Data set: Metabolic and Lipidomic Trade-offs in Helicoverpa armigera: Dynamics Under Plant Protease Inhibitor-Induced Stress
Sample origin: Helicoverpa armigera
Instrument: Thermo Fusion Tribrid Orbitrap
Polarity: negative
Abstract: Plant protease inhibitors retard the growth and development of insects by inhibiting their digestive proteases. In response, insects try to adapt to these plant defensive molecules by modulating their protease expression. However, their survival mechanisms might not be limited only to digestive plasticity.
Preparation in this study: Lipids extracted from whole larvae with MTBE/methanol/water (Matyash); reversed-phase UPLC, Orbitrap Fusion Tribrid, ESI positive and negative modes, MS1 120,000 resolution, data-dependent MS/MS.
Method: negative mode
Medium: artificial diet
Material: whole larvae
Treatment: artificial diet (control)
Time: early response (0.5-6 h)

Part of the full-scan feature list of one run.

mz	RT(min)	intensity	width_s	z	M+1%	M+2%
754.248	3.07	1.2e4	12	-	-	-
409.226	3.07	1.2e4	16	-	-	-
1016.243	3.07	9.3e3	16	-	-	-
878.624	3.10	3.5e4	12	1	46	-
503.239	3.10	2.7e4	14	1	26	-
539.361	3.10	1.6e4	22	-	-	-
425.258	3.10	1.6e4	12	-	-	-
362.714	3.10	1.6e4	22	-	-	-
383.325	3.10	1.1e4	11	-	-	-
882.559	3.10	9.0e3	11	-	-	-
378.918	3.13	4.5e4	16	-	-	-
384.935	3.13	4.5e4	16	-	-	-
545.275	3.13	4.1e4	16	-	-	-
619.421	3.13	3.5e4	34	1	41	-
248.960	3.13	3.4e4	28	-	-	-
310.931	3.13	3.2e4	28	-	-	-
514.893	3.13	2.6e4	12	-	-	-
874.545	3.13	2.5e4	30	1	50	-
328.098	3.13	2.3e4	12	-	-	-
419.268	3.13	2.3e4	12	1	22	27
441.250	3.13	2.2e4	9	-	-	-
610.336	3.13	2.1e4	30	-	-	-
946.611	3.13	1.9e4	9	-	-	-
299.095	3.13	1.9e4	11	-	-	-
1014.599	3.13	1.5e4	9	1	84	-
362.941	3.13	1.4e4	11	-	-	-
528.214	3.13	1.4e4	14	-	-	-
577.225	3.13	1.3e4	9	-	-	-
306.919	3.13	1.1e4	14	-	-	-
326.903	3.13	1.1e4	28	-	-	-
260.874	3.13	1.1e4	32	-	-	-
323.259	3.13	1.1e4	14	-	-	-
603.228	3.13	1.0e4	7	-	-	-
442.894	3.13	1.0e4	11	-	-	-
462.879	3.13	9.8e3	9	-	-	-
519.252	3.13	9.4e3	14	-	-	-
530.866	3.13	9.4e3	23	-	-	-
587.254	3.16	7.6e4	9	1	33	12
316.948	3.16	6.2e4	28	-	-	-
655.241	3.16	4.8e4	9	1	38	-
452.923	3.16	4.3e4	14	-	-	-
387.230	3.16	4.3e4	7	-	-	-
446.906	3.16	3.6e4	14	-	-	-
581.237	3.16	2.7e4	9	1	28	-
520.910	3.16	2.5e4	11	-	-	-
723.229	3.16	2.4e4	9	1	50	-
513.249	3.16	2.4e4	12	-	-	-
394.891	3.16	2.3e4	27	-	-	-
242.943	3.16	2.0e4	28	-	-	-
639.448	3.16	2.0e4	44	1	60	-
649.224	3.16	2.0e4	7	-	-	-
582.881	3.16	1.9e4	12	-	-	-
509.237	3.16	1.9e4	9	-	-	-
767.590	3.16	1.8e4	12	1	41	-
860.578	3.16	1.7e4	11	1	50	-
717.212	3.16	1.7e4	9	1	32	-
571.226	3.16	1.6e4	12	-	-	-
529.281	3.16	1.5e4	19	-	-	-
588.897	3.16	1.5e4	11	-	-	-
337.143	3.16	1.5e4	7	-	-	-
791.216	3.16	1.4e4	7	-	-	-
468.269	3.16	1.4e4	7	-	-	-
785.199	3.16	1.3e4	7	-	-	-
467.253	3.16	1.2e4	7	-	-	-
645.212	3.16	1.0e4	7	-	-	-
853.186	3.16	9.3e3	7	-	-	-
347.171	3.19	7.0e4	11	-	-	-
444.333	3.19	5.0e4	12	1	24	-
445.259	3.19	3.5e4	15	1	33	-
397.259	3.19	3.1e4	13	1	26	-
255.233	3.19	2.8e4	22	-	-	-
906.284	3.19	2.6e4	7	-	-	-
301.166	3.19	1.3e4	13	-	-	-
693.296	3.19	1.1e4	12	-	-	-
786.493	3.19	1.1e4	49	1	59	-
496.177	3.19	1.0e4	12	-	-	-
580.326	3.19	1.0e4	41	-	-	-
625.469	3.19	9.3e3	74	-	-	-
512.320	3.19	9.2e3	11	-	-	-
904.640	3.22	8.3e4	11	1	47	14
624.305	3.22	5.1e4	48	1	27	35
764.292	3.22	4.4e4	41	1	43	-
997.627	3.22	2.9e4	16	1	53	-
619.320	3.22	2.8e4	16	1	45	-
972.628	3.22	2.7e4	8	-	-	-
449.268	3.22	2.5e4	18	-	-	-
383.307	3.22	2.3e4	16	-	-	-
718.296	3.22	1.9e4	42	-	-	-
1129.668	3.22	1.8e4	18	1	84	-
380.281	3.22	1.6e4	18	-	-	-
651.325	3.22	1.2e4	8	-	-	-
780.265	3.22	1.1e4	30	-	-	-
1197.655	3.22	1.1e4	11	-	-	-
1085.678	3.22	1.1e4	11	-	-	-
833.283	3.22	1.0e4	8	-	-	-
495.319	3.22	1.0e4	18	-	-	-
383.327	3.22	9.7e3	14	-	-	-
236.105	3.25	1.3e4	17	-	-	-
343.249	3.25	9.7e3	6	-	-	-
618.319	3.28	1.9e4	28	-	-	-
1041.615	3.28	1.8e4	23	1	42	-
680.326	3.28	1.7e4	23	1	39	-
562.367	3.28	1.6e4	14	-	-	-
540.356	3.28	1.5e4	14	-	-	-
1077.667	3.28	1.4e4	12	1	78	-
712.277	3.28	1.4e4	23	-	-	-
651.312	3.28	1.2e4	19	-	-	-
973.628	3.30	8.4e4	16	1	50	17
696.305	3.30	6.8e4	18	1	29	-
610.374	3.30	1.6e4	9	-	-	-
671.417	3.30	1.5e4	21	-	-	-
348.175	3.30	1.4e4	14	-	-	-
637.343	3.30	1.3e4	33	-	-	-
478.270	3.33	8.0e4	14	1	48	-
566.314	3.33	7.6e4	16	1	31	-
862.593	3.33	5.8e4	14	1	51	-
566.308	3.33	3.2e4	12	-	-	-
478.263	3.33	3.0e4	25	-	-	-
601.338	3.33	1.8e4	12	-	-	-
615.353	3.33	1.1e4	12	-	-	-
596.358	3.33	1.0e4	19	-	-	-
281.248	3.35	8.9e4	23	-	-	-
590.321	3.35	6.4e4	12	1	41	-
650.308	3.35	2.7e4	35	-	-	-
583.336	3.35	2.3e4	23	-	-	-
932.584	3.35	1.9e4	12	-	-	-
931.581	3.35	1.8e4	12	-	-	-
1130.604	3.35	1.8e4	12	-	-	-
478.334	3.35	1.5e4	14	-	-	-
679.405	3.35	1.5e4	16	-	-	-
253.144	3.35	1.4e4	9	-	-	-
537.319	3.35	1.3e4	44	-	-	-
578.218	3.35	1.3e4	30	-	-	-
479.268	3.37	1.7e4	19	-	-	-
574.325	3.37	1.4e4	12	-	-	-
1129.601	3.37	1.3e4	19	-	-	-
955.581	3.37	1.0e4	12	-	-	-
624.223	3.37	9.8e3	28	-	-	-
1135.617	3.40	7.5e4	30	1	52	22
608.252	3.40	5.6e4	39	-	-	-
636.340	3.40	5.4e4	41	-	-	-
1047.565	3.40	3.4e4	32	1	59	-
1109.603	3.40	9.7e3	25	-	-	-
336.254	3.43	4.9e4	17	1	30	-
1057.602	3.43	1.8e4	28	1	48	39
481.416	3.43	1.7e4	23	-	-	-
576.271	3.43	1.4e4	35	-	-	-
478.347	3.43	1.4e4	21	-	-	-
624.457	3.43	1.1e4	55	-	-	-
479.324	3.46	1.1e4	17	-	-	-
325.275	3.49	8.2e4	22	-	-	-
479.279	3.49	3.7e4	25	-	-	-
1115.553	3.49	2.1e4	31	1	47	-
282.252	3.49	1.6e4	25	-	-	-
630.243	3.49	1.5e4	41	-	-	-
609.255	3.49	1.5e4	33	-	-	-
660.262	3.49	1.2e4	34	-	-	-
478.253	3.49	1.1e4	14	-	-	-
428.283	3.49	9.4e3	14	-	-	-
754.293	3.52	1.3e4	32	-	-	-
488.359	3.52	1.3e4	16	-	-	-
592.275	3.52	1.2e4	32	-	-	-
480.307	3.55	4.1e4	19	1	34	-
445.284	3.55	3.7e4	21	1	33	30
978.578	3.55	2.9e4	16	-	-	-
409.291	3.55	2.9e4	19	-	-	-
637.432	3.55	2.7e4	51	1	49	-
521.334	3.55	2.0e4	12	-	-	-
472.303	3.55	1.7e4	14	-	-	-
539.265	3.55	1.4e4	21	-	-	-
327.254	3.55	1.2e4	17	-	-	-
538.334	3.55	9.5e3	21	-	-	-
930.656	3.57	6.6e4	16	1	63	-
998.644	3.57	2.3e4	16	-	-	-
467.265	3.57	1.8e4	19	1	36	-
681.257	3.57	1.8e4	33	-	-	-
1066.630	3.57	1.7e4	16	-	-	-
326.278	3.57	1.6e4	19	-	-	-
300.262	3.57	1.6e4	37	-	-	-
872.530	3.57	1.6e4	41	-	-	-
321.211	3.57	1.5e4	25	-	-	-
554.230	3.57	1.2e4	18	-	-	-
494.284	3.57	1.1e4	21	-	-	-
1183.540	3.57	1.1e4	28	1	67	-
1046.566	3.57	1.1e4	19	-	-	-
686.306	3.57	1.0e4	46	-	-	-
728.249	3.57	9.5e3	17	-	-	-
545.282	3.60	8.0e4	21	-	-	-
613.269	3.60	4.6e4	28	-	-	-
910.591	3.60	3.8e4	19	1	54	-
409.323	3.60	2.9e4	18	-	-	-
819.622	3.60	2.4e4	14	1	67	-
409.320	3.60	2.4e4	14	-	-	-
607.253	3.60	1.5e4	21	-	-	-
698.230	3.60	1.2e4	54	-	-	-
598.254	3.60	1.1e4	36	-	-	-
535.253	3.60	9.2e3	23	-	-	-
562.257	3.63	1.7e4	39	-	-	-
675.240	3.63	1.1e4	19	-	-	-
536.252	3.66	4.9e4	44	-	-	-
